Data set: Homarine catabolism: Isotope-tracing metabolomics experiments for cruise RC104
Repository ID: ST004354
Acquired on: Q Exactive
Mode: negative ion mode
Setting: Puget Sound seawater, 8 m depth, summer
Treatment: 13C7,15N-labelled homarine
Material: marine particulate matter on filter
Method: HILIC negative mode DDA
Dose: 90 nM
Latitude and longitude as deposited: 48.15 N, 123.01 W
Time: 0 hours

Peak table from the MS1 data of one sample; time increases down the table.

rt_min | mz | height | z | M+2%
13.56 | 259.0220 | 1.2e4 | - | -
13.58 | 94.9917 | 4.8e4 | - | -
13.58 | 121.0283 | 3.8e4 | - | -
13.58 | 63.9912 | 1.6e4 | - | -
13.58 | 61.0083 | 1.2e4 | - | -
13.60 | 211.7862 | 1.2e4 | - | -
13.60 | 212.3616 | 1.1e4 | - | -
13.62 | 61.1148 | 6.9e4 | - | -
13.62 | 134.9847 | 2.1e4 | - | -
13.62 | 254.9227 | 1.6e4 | - | -
13.65 | 222.9294 | 3.1e4 | - | -
13.65 | 230.9668 | 2.5e4 | - | -
13.65 | 107.9329 | 1.2e4 | - | -
13.65 | 123.7168 | 1.2e4 | - | -
13.67 | 266.9404 | 1.6e4 | - | -
13.67 | 134.8650 | 1.5e4 | - | -
13.67 | 61.0103 | 1.3e4 | - | -
13.69 | 145.0509 | 6.7e4 | - | -
13.69 | 131.0351 | 4.4e4 | - | -
13.69 | 198.9554 | 4.0e4 | - | -
13.69 | 220.9380 | 1.3e4 | - | -
13.71 | 253.9241 | 2.0e4 | - | -
13.74 | 61.1150 | 8.2e4 | - | -
13.74 | 256.9463 | 4.5e4 | - | -
13.74 | 190.9179 | 2.3e4 | - | -
13.74 | 214.9331 | 2.3e4 | - | -
13.74 | 250.9626 | 1.9e4 | - | -
13.74 | 152.9853 | 1.2e4 | - | -
13.75 | 251.4223 | 1.6e4 | - | -
13.75 | 135.0287 | 1.2e4 | - | -
13.78 | 208.9492 | 4.0e4 | - | -
13.78 | 248.9650 | 3.0e4 | - | -
13.78 | 264.9104 | 2.2e4 | - | -
13.78 | 249.9658 | 1.8e4 | - | -
13.78 | 296.8974 | 1.8e4 | - | -
13.78 | 166.9514 | 1.4e4 | - | -
13.78 | 208.4486 | 1.2e4 | - | -
13.78 | 290.9551 | 1.2e4 | - | -
13.80 | 75.0074 | 5.4e4 | - | -
13.80 | 256.4230 | 2.4e4 | - | -
13.82 | 61.0168 | 7.7e4 | - | -
13.82 | 171.1382 | 1.9e4 | - | -
13.82 | 319.8850 | 1.3e4 | - | -
13.82 | 211.0665 | 1.2e4 | - | -
13.84 | 212.1328 | 2.8e4 | - | -
13.84 | 142.9620 | 2.1e4 | - | -
13.84 | 179.9412 | 1.6e4 | - | -
13.84 | 195.9467 | 1.2e4 | - | -
13.87 | 261.9129 | 2.2e4 | - | -
13.87 | 61.0032 | 1.5e4 | - | -
13.89 | 96.0554 | 3.1e4 | - | -
13.89 | 172.0619 | 2.8e4 | - | -
13.89 | 161.0459 | 2.3e4 | - | -
13.89 | 190.0725 | 1.9e4 | - | -
13.89 | 140.0454 | 1.7e4 | - | -
13.89 | 98.0347 | 1.6e4 | - | -
13.89 | 110.0235 | 1.2e4 | - | -
13.89 | 96.9835 | 1.1e4 | - | -
13.89 | 303.8977 | 1.1e4 | - | -
13.91 | 131.0351 | 5.5e4 | - | -
13.91 | 149.9616 | 4.6e4 | - | -
13.91 | 186.0776 | 4.2e4 | - | -
13.91 | 121.0283 | 3.3e4 | - | -
13.91 | 146.0713 | 3.0e4 | - | -
13.91 | 202.0727 | 2.0e4 | - | -
13.91 | 173.0824 | 2.0e4 | - | -
13.91 | 87.0074 | 1.9e4 | - | -
13.91 | 262.4133 | 1.9e4 | - | -
13.91 | 348.8806 | 1.8e4 | - | -
13.91 | 173.0460 | 1.8e4 | - | -
13.91 | 133.0395 | 1.8e4 | - | -
13.91 | 116.8981 | 1.2e4 | - | -
13.93 | 156.9421 | 5.2e4 | - | -
13.93 | 66.0084 | 4.0e4 | - | -
13.93 | 139.0502 | 2.1e4 | - | -
13.93 | 138.0185 | 2.1e4 | - | -
13.93 | 265.4110 | 1.7e4 | - | -
13.93 | 76.9867 | 1.7e4 | - | -
13.93 | 119.0602 | 1.6e4 | - | -
13.93 | 191.0566 | 1.5e4 | - | -
13.93 | 135.0299 | 1.5e4 | - | -
13.93 | 94.9124 | 1.4e4 | - | -
13.95 | 312.3968 | 1.5e4 | - | -
13.95 | 288.9087 | 1.3e4 | - | -
13.95 | 212.1158 | 1.2e4 | - | -
13.97 | 272.9241 | 3.0e4 | - | -
13.97 | 221.9430 | 2.0e4 | - | -
13.97 | 212.8766 | 1.7e4 | - | -
13.97 | 116.0340 | 1.2e4 | - | -
13.99 | 101.0595 | 4.2e4 | - | -
13.99 | 212.0174 | 3.7e4 | - | -
13.99 | 138.0297 | 2.0e4 | - | -
13.99 | 161.0822 | 1.7e4 | - | -
13.99 | 201.0773 | 1.6e4 | - | -
13.99 | 146.0542 | 1.2e4 | - | -
14.01 | 92.9743 | 1.5e4 | - | -
14.01 | 87.0187 | 1.3e4 | - | -
14.01 | 212.1221 | 1.2e4 | - | -
14.03 | 172.9759 | 7.9e4 | - | -
14.03 | 242.9330 | 1.3e4 | - | -
14.05 | 216.0884 | 2.3e4 | - | -
14.05 | 241.9229 | 2.0e4 | - | -
14.05 | 90.9322 | 1.7e4 | - | -
14.05 | 158.9553 | 1.2e4 | - | -
14.05 | 229.9151 | 1.2e4 | - | -
14.08 | 75.0073 | 4.5e4 | - | -
14.08 | 137.0345 | 3.3e4 | - | -
14.08 | 108.0554 | 2.9e4 | - | -
14.08 | 116.0241 | 2.3e4 | - | -
14.08 | 198.0779 | 2.1e4 | - | -
14.10 | 107.0238 | 7.5e4 | - | -
14.10 | 61.1150 | 7.3e4 | - | -
14.10 | 121.0395 | 6.4e4 | - | -
14.10 | 171.0667 | 6.1e4 | - | -
14.10 | 175.0616 | 6.1e4 | - | -
14.10 | 108.0190 | 4.8e4 | - | -
14.10 | 125.0344 | 4.4e4 | - | -
14.10 | 208.9491 | 4.2e4 | - | -
14.10 | 189.0774 | 4.0e4 | - | -
14.10 | 144.0556 | 3.7e4 | - | -
14.10 | 177.0773 | 3.5e4 | - | -
14.10 | 114.0184 | 2.9e4 | - | -
14.10 | 134.0712 | 2.9e4 | - | -
14.10 | 152.0455 | 2.4e4 | - | -
14.10 | 187.0617 | 2.4e4 | - | -
14.10 | 160.0506 | 2.2e4 | - | -
14.10 | 104.0241 | 2.2e4 | - | -
14.10 | 165.0772 | 2.1e4 | - | -
14.10 | 96.0078 | 2.1e4 | - | -
14.10 | 164.0819 | 2.1e4 | - | -
14.10 | 174.0663 | 2.1e4 | - | -
14.10 | 166.0613 | 2.1e4 | - | -
14.10 | 184.0620 | 2.0e4 | - | -
14.10 | 164.0456 | 2.0e4 | - | -
14.10 | 127.0500 | 2.0e4 | - | -
14.10 | 69.0081 | 1.9e4 | - | -
14.10 | 123.0187 | 1.8e4 | - | -
14.10 | 160.0619 | 1.7e4 | - | -
14.10 | 185.0824 | 1.7e4 | - | -
14.10 | 89.0132 | 1.7e4 | - | -
14.10 | 232.9520 | 1.6e4 | - | -
14.10 | 108.0384 | 1.6e4 | - | -
14.10 | 183.0669 | 1.6e4 | - | -
14.10 | 210.0779 | 1.6e4 | - | -
14.10 | 179.0564 | 1.4e4 | - | -
14.10 | 118.0034 | 1.2e4 | - | -
14.10 | 211.9386 | 1.2e4 | - | -
14.10 | 115.0501 | 1.1e4 | - | -
14.12 | 211.2790 | 4.2e4 | - | -
14.12 | 100.0391 | 2.5e4 | - | -
14.12 | 221.1540 | 1.5e4 | - | -
14.12 | 114.9850 | 1.3e4 | - | -
14.14 | 90.0084 | 3.6e4 | - | -
14.14 | 355.8700 | 2.1e4 | - | -
14.14 | 135.0552 | 1.9e4 | - | -
14.14 | 212.0254 | 1.6e4 | - | -
14.14 | 251.4223 | 1.5e4 | - | -
14.14 | 319.3864 | 1.4e4 | - | -
14.14 | 242.9216 | 1.3e4 | - | -
14.16 | 194.9692 | 2.3e4 | - | -
14.16 | 238.9481 | 1.7e4 | - | -
14.19 | 180.9572 | 2.0e4 | - | -
14.19 | 251.9206 | 1.5e4 | - | -
14.19 | 212.1240 | 1.4e4 | - | -
14.19 | 256.9215 | 1.3e4 | - | -
14.19 | 211.0664 | 1.3e4 | - | -
14.20 | 326.8750 | 1.5e4 | - | -
14.20 | 254.9125 | 1.2e4 | - | -
14.25 | 208.9491 | 3.5e4 | - | -
14.25 | 111.0187 | 2.9e4 | - | -
14.25 | 259.0222 | 1.7e4 | - | -
14.25 | 253.9234 | 1.7e4 | - | -
14.25 | 149.0081 | 1.4e4 | - | -
14.25 | 232.9643 | 1.2e4 | - | -
14.27 | 61.1149 | 5.6e4 | - | -
14.27 | 115.0024 | 1.4e4 | - | -
14.27 | 211.7864 | 1.2e4 | - | -
14.30 | 264.9428 | 2.6e4 | - | -
14.30 | 254.4244 | 1.3e4 | - | -
14.30 | 154.0863 | 1.3e4 | - | -
14.30 | 356.3709 | 1.3e4 | - | -
14.30 | 348.3817 | 1.2e4 | - | -
14.30 | 118.0034 | 1.2e4 | - | -
14.32 | 119.0238 | 2.6e4 | - | -
14.32 | 118.0078 | 2.4e4 | - | -
14.32 | 160.0507 | 1.7e4 | - | -
14.32 | 301.9244 | 1.4e4 | - | -
14.32 | 115.0500 | 1.2e4 | - | -
14.32 | 158.9553 | 1.2e4 | - | -
14.34 | 173.9767 | 2.7e4 | - | -
14.34 | 221.9434 | 1.3e4 | - | -
14.36 | 144.9743 | 2.4e4 | - | -
14.36 | 164.9384 | 2.4e4 | - | -
14.38 | 188.9536 | 2.6e4 | - | -
14.39 | 150.9584 | 3.7e4 | - | -
14.39 | 120.0191 | 1.8e4 | - | -
14.39 | 133.0396 | 1.8e4 | - | -
14.39 | 140.0454 | 1.5e4 | - | -
14.42 | 252.9208 | 4.9e4 | - | -
14.44 | 210.9075 | 5.7e4 | - | -
